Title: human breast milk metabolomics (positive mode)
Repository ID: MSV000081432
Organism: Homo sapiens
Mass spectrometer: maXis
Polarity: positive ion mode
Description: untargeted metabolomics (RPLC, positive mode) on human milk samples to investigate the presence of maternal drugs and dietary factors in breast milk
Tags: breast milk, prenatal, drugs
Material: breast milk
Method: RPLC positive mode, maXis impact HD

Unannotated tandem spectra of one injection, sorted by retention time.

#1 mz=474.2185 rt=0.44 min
DOMINANT (over 50%):
132.103
MAJOR (20 to 50%):
86.097
MINOR (5 to 20%):
91.040, 97.028, 133.105, 145.050, 163.059
TRACE (up to 5%):
87.099, 127.041

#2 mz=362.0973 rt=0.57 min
DOMINANT (over 50%):
127.038, 145.050
MAJOR (20 to 50%):
85.027, 91.040, 97.027, 98.033, 115.038, 158.995, 163.061, 279.039, 305.088, 347.092
MINOR (5 to 20%):
97.045, 170.998

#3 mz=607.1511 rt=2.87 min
DOMINANT (over 50%):
301.075
MAJOR (20 to 50%):
329.064
MINOR (5 to 20%):
190.011, 209.868, 226.023, 302.075, 303.067, 398.436, 436.532, 438.902, 494.740, 512.022, 529.980, 587.800

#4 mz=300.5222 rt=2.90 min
DOMINANT (over 50%):
197.103
MAJOR (20 to 50%):
115.090, 214.130
MINOR (5 to 20%):
86.101, 112.089, 138.064, 140.080, 155.084, 157.101, 169.135, 198.106, 223.119, 248.153, 260.196

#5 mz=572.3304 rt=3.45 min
DOMINANT (over 50%):
110.070, 183.149, 211.144, 365.205
MAJOR (20 to 50%):
118.084, 184.156, 252.115, 282.184, 308.184, 308.682, 379.171, 450.307, 478.295, 519.267

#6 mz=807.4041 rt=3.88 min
DOMINANT (over 50%):
183.151, 286.175
MAJOR (20 to 50%):
159.114, 211.142, 287.183
MINOR (5 to 20%):
185.162, 187.106, 189.124, 203.064, 260.089, 301.107, 302.130, 402.242, 533.220

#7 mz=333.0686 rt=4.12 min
DOMINANT (over 50%):
333.067
MINOR (5 to 20%):
105.036, 121.098, 128.130, 163.852, 177.055, 189.995, 192.047, 201.037, 207.002, 209.038, 221.099, 232.983, 281.999

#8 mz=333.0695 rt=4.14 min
DOMINANT (over 50%):
333.067
MINOR (5 to 20%):
102.092, 133.069, 134.077, 136.112, 177.096, 182.999, 193.051, 203.026, 227.143, 230.038, 244.942, 285.015, 331.208

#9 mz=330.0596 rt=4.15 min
DOMINANT (over 50%):
108.046, 140.020, 149.016, 178.916, 186.032, 191.040, 196.048, 199.099, 200.896, 220.901, 222.799, 237.000, 256.076, 306.066

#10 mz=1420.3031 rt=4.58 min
DOMINANT (over 50%):
183.150, 310.213
MAJOR (20 to 50%):
185.165, 211.147, 213.161, 226.121, 325.186, 354.176, 423.299, 424.304, 453.246, 552.318, 933.511, 1144.648

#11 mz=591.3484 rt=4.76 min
DOMINANT (over 50%):
278.189
MAJOR (20 to 50%):
279.194
MINOR (5 to 20%):
105.069, 117.068, 192.085, 233.134, 355.264, 381.359, 559.160
TRACE (up to 5%):
191.083, 234.142, 278.007, 280.200, 341.171

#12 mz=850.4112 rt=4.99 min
DOMINANT (over 50%):
226.120
MAJOR (20 to 50%):
101.073, 120.082, 136.077, 169.132, 183.150, 211.145, 227.104, 227.125, 233.128, 261.123, 340.153, 410.239, 436.259

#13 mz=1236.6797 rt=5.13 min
DOMINANT (over 50%):
226.119, 341.183
MAJOR (20 to 50%):
183.149, 198.126, 211.144, 286.138, 323.169, 381.210, 436.249, 598.297
MINOR (5 to 20%):
115.087, 268.128, 309.156, 511.288

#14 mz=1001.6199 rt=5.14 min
DOMINANT (over 50%):
183.150, 226.120, 286.141
MAJOR (20 to 50%):
159.093, 169.131, 205.117, 211.144, 268.132, 268.166, 323.171, 325.186, 381.217, 399.219, 729.407

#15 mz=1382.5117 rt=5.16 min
DOMINANT (over 50%):
169.097, 183.151, 226.120, 244.168, 268.166, 367.234, 410.240, 411.236, 566.326, 578.299, 603.312, 1363.719, 1364.725
MAJOR (20 to 50%):
261.122

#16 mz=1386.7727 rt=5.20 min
DOMINANT (over 50%):
268.163, 410.240, 453.243, 578.292, 1363.736, 1364.731
MAJOR (20 to 50%):
183.148, 244.164, 367.230, 480.314, 566.339, 584.300, 1143.623, 1284.698

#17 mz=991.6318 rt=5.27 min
DOMINANT (over 50%):
183.151, 226.119
MAJOR (20 to 50%):
169.132, 198.130, 226.150, 233.127, 294.181, 322.178, 323.170, 325.184, 354.179, 436.261, 572.327, 624.369

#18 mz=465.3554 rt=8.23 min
DOMINANT (over 50%):
465.357
MINOR (5 to 20%):
149.041, 163.880, 171.139, 173.107, 174.990, 184.889, 226.957, 251.008, 282.002, 294.933, 295.225, 313.214, 327.200

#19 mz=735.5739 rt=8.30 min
DOMINANT (over 50%):
379.282
MAJOR (20 to 50%):
184.074
MINOR (5 to 20%):
212.926, 237.171, 238.053, 279.763, 281.291, 287.078, 328.232, 358.160, 365.108, 368.111, 375.221, 380.285

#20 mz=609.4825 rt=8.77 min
DOMINANT (over 50%):
327.227
MAJOR (20 to 50%):
328.231
MINOR (5 to 20%):
140.063, 145.902, 168.122, 237.113, 250.045, 254.090, 302.828, 311.310, 341.204, 365.110, 371.218, 526.435

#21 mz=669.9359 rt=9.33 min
DOMINANT (over 50%):
87.043, 365.105, 669.936
MAJOR (20 to 50%):
129.107, 139.070, 142.099, 184.888, 255.155, 533.365, 623.299, 623.919, 646.426, 649.408, 668.409

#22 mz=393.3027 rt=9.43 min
DOMINANT (over 50%):
149.026
MAJOR (20 to 50%):
150.029
MINOR (5 to 20%):
117.074, 135.114, 151.029, 167.084, 172.100, 176.003, 185.933, 189.006, 264.264, 272.191, 309.174, 393.300

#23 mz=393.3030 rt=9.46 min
DOMINANT (over 50%):
149.025
MINOR (5 to 20%):
97.113, 119.087, 121.032, 136.119, 150.033, 158.090, 158.963, 169.161, 172.033, 213.051, 237.152, 375.174, 391.205

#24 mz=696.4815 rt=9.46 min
DOMINANT (over 50%):
87.046, 117.091, 157.126, 158.965, 190.906, 203.131, 284.991, 365.109
MAJOR (20 to 50%):
88.053, 178.122, 200.132, 261.174, 514.722, 692.404

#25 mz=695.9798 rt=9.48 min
DOMINANT (over 50%):
87.046, 175.137, 203.128, 233.174, 417.254, 675.469
MAJOR (20 to 50%):
137.111, 139.080, 146.097, 155.087, 200.125, 452.788, 476.299, 675.968

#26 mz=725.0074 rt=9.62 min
DOMINANT (over 50%):
87.047, 175.135, 184.892, 200.127, 203.132, 226.955, 233.179, 240.148, 319.220, 704.471, 705.000
MAJOR (20 to 50%):
101.111, 117.089, 484.751

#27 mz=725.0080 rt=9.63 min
DOMINANT (over 50%):
87.046
MAJOR (20 to 50%):
88.050, 95.091, 117.096, 203.134, 233.183, 255.157, 261.179, 284.812, 341.201, 365.110, 417.270, 704.475, 704.966

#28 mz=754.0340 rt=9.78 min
DOMINANT (over 50%):
87.046, 203.135
MAJOR (20 to 50%):
233.180, 256.200, 475.309, 650.422, 733.518
MINOR (5 to 20%):
117.094, 163.005, 354.156, 390.209, 416.909, 417.259, 458.285

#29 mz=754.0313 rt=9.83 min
DOMINANT (over 50%):
87.046, 203.132, 399.249, 475.304, 734.006
MAJOR (20 to 50%):
172.106, 182.096, 197.118, 243.947, 261.177, 342.741, 426.423, 707.478, 710.508

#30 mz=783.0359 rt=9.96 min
DOMINANT (over 50%):
87.045, 117.088, 203.128, 533.341
MAJOR (20 to 50%):
88.050, 145.087, 233.173, 261.169, 313.198, 365.106, 407.294, 476.287, 515.318, 762.530

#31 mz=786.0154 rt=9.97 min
DOMINANT (over 50%):
786.011
MINOR (5 to 20%):
88.046, 101.061, 107.965, 156.955, 184.076, 200.118, 203.130, 226.950, 360.202, 399.239, 533.326, 705.460, 763.021

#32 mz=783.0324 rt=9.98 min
DOMINANT (over 50%):
87.045, 203.130
MAJOR (20 to 50%):
97.067, 145.086, 175.133, 184.888, 200.122, 206.890, 365.104, 417.248, 446.939, 573.362, 591.370, 765.495

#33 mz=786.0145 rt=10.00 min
DOMINANT (over 50%):
786.011
MAJOR (20 to 50%):
87.045, 203.130
MINOR (5 to 20%):
158.127, 175.951, 181.955, 184.891, 226.953, 439.440, 475.290, 476.292, 533.432, 763.011, 765.255

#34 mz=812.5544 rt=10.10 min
DOMINANT (over 50%):
87.046, 203.129, 229.144
MAJOR (20 to 50%):
86.966, 175.132, 200.117, 316.706, 319.211, 359.210, 417.240, 418.240, 534.336, 708.453, 805.521

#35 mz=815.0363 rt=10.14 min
DOMINANT (over 50%):
815.036
MINOR (5 to 20%):
101.099, 175.130, 177.123, 203.129, 204.132, 226.950, 229.139, 233.181, 284.819, 319.205, 321.222, 359.215, 591.383

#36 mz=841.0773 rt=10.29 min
DOMINANT (over 50%):
87.044, 203.128
MAJOR (20 to 50%):
99.081, 117.091, 173.112, 200.123, 229.149, 261.171, 371.240, 399.236, 407.306, 473.270, 573.356, 821.050

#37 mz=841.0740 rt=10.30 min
DOMINANT (over 50%):
87.045, 203.127
MAJOR (20 to 50%):
145.086, 159.137, 229.147, 233.175, 261.169, 319.205, 399.231, 475.280, 515.322, 592.369, 765.498, 823.533

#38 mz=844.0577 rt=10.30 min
DOMINANT (over 50%):
844.055
MINOR (5 to 20%):
87.046, 88.048, 99.082, 107.969, 200.120, 226.959, 417.247, 418.253, 533.327, 591.361, 614.486, 821.067, 823.527

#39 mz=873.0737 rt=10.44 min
DOMINANT (over 50%):
873.078
MAJOR (20 to 50%):
145.087, 417.242
MINOR (5 to 20%):
87.044, 107.972, 200.125, 203.133, 226.956, 255.153, 261.167, 281.855, 341.196, 371.231, 475.292

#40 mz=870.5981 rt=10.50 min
DOMINANT (over 50%):
87.044, 203.131
MAJOR (20 to 50%):
117.092, 175.134, 197.116, 200.119, 215.164, 229.146, 233.177, 234.179, 261.171, 475.279, 545.362, 708.457

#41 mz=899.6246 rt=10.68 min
DOMINANT (over 50%):
87.046, 117.090, 175.135, 200.120, 203.131, 261.170, 319.212, 349.999, 430.911, 899.626
MAJOR (20 to 50%):
101.105, 247.772, 258.161, 320.208

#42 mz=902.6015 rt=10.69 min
DOMINANT (over 50%):
902.596
MAJOR (20 to 50%):
87.045, 101.099, 158.964, 200.126, 215.146, 475.290, 533.334, 649.412, 707.449, 880.595, 894.203
MINOR (5 to 20%):
115.078, 786.545

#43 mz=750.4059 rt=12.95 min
DOMINANT (over 50%):
709.381
MAJOR (20 to 50%):
710.383, 711.380
MINOR (5 to 20%):
158.963, 177.010, 226.960, 343.231, 709.282, 712.385
TRACE (up to 5%):
149.099, 175.134, 398.762, 695.348, 709.530

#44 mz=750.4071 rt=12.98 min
DOMINANT (over 50%):
709.382, 710.384, 711.378
MINOR (5 to 20%):
226.954, 712.387, 713.390
TRACE (up to 5%):
166.928, 247.202, 261.200, 655.332, 662.815, 693.363, 694.350, 696.341
